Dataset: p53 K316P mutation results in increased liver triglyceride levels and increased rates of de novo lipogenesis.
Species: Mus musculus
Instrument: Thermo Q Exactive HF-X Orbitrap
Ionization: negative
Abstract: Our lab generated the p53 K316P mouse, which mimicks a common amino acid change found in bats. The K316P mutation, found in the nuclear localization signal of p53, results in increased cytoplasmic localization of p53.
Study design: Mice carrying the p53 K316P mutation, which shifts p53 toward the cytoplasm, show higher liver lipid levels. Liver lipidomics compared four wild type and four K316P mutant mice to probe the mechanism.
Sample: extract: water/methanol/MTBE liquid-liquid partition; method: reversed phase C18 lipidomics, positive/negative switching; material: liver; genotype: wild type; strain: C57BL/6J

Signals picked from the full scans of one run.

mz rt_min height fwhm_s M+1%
922.662 11.95 1.3e6 5 -
828.659 12.02 3.3e7 7 52
782.654 12.02 3.2e7 7 53
818.631 12.02 9.1e6 7 54
896.646 12.02 4.0e6 5 54
620.600 12.02 1.8e6 5 35
800.675 12.02 1.7e6 5 27
877.703 12.09 4.3e6 5 57
817.682 12.09 2.9e6 5 47
834.680 12.09 2.9e6 5 23
774.659 12.09 2.1e6 5 25
871.693 12.09 1.9e6 8 63
637.590 12.11 4.9e6 5 -
785.656 12.13 6.9e7 7 51
678.605 12.13 4.0e6 10 54
632.600 12.13 3.3e6 5 41
862.667 12.13 2.0e6 7 59
726.561 12.13 1.8e6 8 48
638.612 12.13 1.6e6 7 47
664.626 12.13 1.6e6 9 47
684.616 12.13 1.2e6 5 41
845.677 12.15 1.0e8 7 54
913.665 12.15 8.0e6 7 51
1646.355 12.15 6.0e6 6 104
835.648 12.15 2.2e6 8 56
1714.342 12.15 2.2e6 7 117
981.652 12.15 1.6e6 8 63
652.590 12.18 4.7e6 5 44
606.584 12.18 3.0e6 5 46
828.696 12.22 1.5e6 5 51
842.675 12.27 8.3e6 5 53
796.669 12.27 7.7e6 5 53
833.648 12.27 2.0e6 5 72
938.687 12.27 1.6e6 7 59
646.615 12.38 5.6e7 7 45
682.592 12.38 4.9e6 8 -
760.608 12.38 2.4e6 7 44
390.375 12.38 2.1e6 9 -
914.687 12.38 1.8e6 5 56
1664.360 12.38 1.6e6 7 84
684.594 12.38 1.5e6 12 42
791.539 12.38 1.5e6 5 30
996.670 12.38 1.2e6 12 -
859.693 12.40 2.5e8 7 54
799.671 12.40 1.6e8 7 50
692.621 12.40 9.4e7 7 46
1674.385 12.40 2.4e7 5 106
927.680 12.40 1.2e7 9 60
1742.371 12.40 5.7e6 5 101
849.663 12.40 4.1e6 9 41
876.683 12.40 2.7e6 9 44
708.652 12.40 1.6e6 8 45
860.151 12.40 1.5e6 8 -
1810.360 12.40 1.4e6 8 120
800.623 12.42 3.1e6 8 39
795.630 12.42 2.4e6 5 50
666.606 12.45 1.0e8 5 46
620.600 12.45 6.0e7 7 46
364.359 12.45 2.5e6 5 23
995.667 12.45 2.3e6 11 -
734.594 12.45 2.2e6 7 60
656.577 12.47 8.6e6 5 44
683.596 12.47 2.9e6 13 -
1028.772 12.47 1.5e6 9 56
765.522 12.47 1.2e6 4 -
856.691 12.51 2.0e7 7 55
810.685 12.51 1.9e7 7 55
846.661 12.54 6.0e6 8 62
924.677 12.54 2.0e6 5 55
694.636 12.58 3.4e6 7 48
649.635 12.58 1.2e6 7 21
265.148 12.60 5.2e6 12 14
862.712 12.60 2.6e6 7 27
293.180 12.60 2.0e6 14 19
802.691 12.60 1.9e6 7 32
325.185 12.60 1.5e6 20 -
311.169 12.60 1.4e6 19 15
873.710 12.63 5.8e6 10 58
668.621 12.63 5.2e6 5 42
658.594 12.63 3.3e6 5 48
622.615 12.63 3.0e6 5 40
666.642 12.63 2.7e6 7 48
712.648 12.63 1.6e6 7 53
813.688 12.65 4.0e6 11 53
702.619 12.65 1.8e6 7 47
680.621 12.70 2.0e7 7 48
634.615 12.70 1.2e7 7 48
670.592 12.70 1.0e7 5 43
697.611 12.70 2.4e6 7 47
748.608 12.70 1.2e6 5 44
887.724 12.88 1.6e6 7 42
794.623 12.90 2.6e6 10 60
694.637 12.95 6.5e7 5 49
648.631 12.95 3.6e7 5 49
684.608 12.95 1.3e7 7 49
711.627 12.95 3.0e6 8 53
1351.181 12.95 2.3e6 5 78
762.624 12.95 2.0e6 5 45
392.391 12.95 1.5e6 5 38
793.555 12.95 1.4e6 7 45
